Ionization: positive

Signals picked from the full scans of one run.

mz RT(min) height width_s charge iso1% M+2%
622.620 16.46 9.2e1 43 1 51 -
101.070 16.46 1.4e2 67 - - -
594.592 16.46 9.5e1 19 - - -
324.324 16.52 2.5e2 4 - - -
608.605 16.57 9.0e1 38 - - -
413.260 16.65 1.5e3 4 - - -
391.280 16.65 5.4e2 4 1 32 -
803.541 16.65 3.6e2 5 1 52 -
149.023 16.65 1.6e2 4 - - -
414.269 16.66 4.1e2 4 1 28 -
393.295 16.68 3.7e2 4 1 22 -
592.578 16.84 8.5e1 10 - - -
620.606 16.85 8.6e1 11 1 61 -
250.176 16.96 4.7e2 4 - - -
957.554 16.96 1.5e2 5 1 45 -
675.665 16.99 6.6e3 3 1 47 13
338.299 16.99 2.7e3 3 - - -
338.874 16.99 2.2e3 5 - - -
339.271 16.99 1.8e3 3 1 30 -
340.378 16.99 1.5e3 3 - - -
339.124 16.99 1.4e3 2 - - -
340.024 16.99 1.4e3 3 1 7 -
338.770 16.99 1.4e3 4 - - -
339.876 16.99 1.1e3 2 - - -
321.308 16.99 1.0e3 4 - - -
340.776 16.99 1.0e3 4 - - -
339.649 16.99 9.3e2 3 - - -
406.322 16.99 7.2e2 4 1 28 11
339.005 16.99 6.6e2 3 2 57 -
340.166 16.99 6.4e2 3 - - -
341.295 16.99 6.2e2 3 - - -
341.157 16.99 5.2e2 3 - - -
340.923 16.99 5.2e2 3 - - -
339.794 16.99 3.4e2 4 - - -
322.317 16.99 3.3e2 5 1 16 -
340.531 16.99 2.8e2 3 - - -
697.651 16.99 2.8e2 5 1 49 -
341.670 16.99 1.8e2 4 - - -
374.302 16.99 1.4e2 4 1 26 -
342.049 16.99 9.6e1 3 - - -
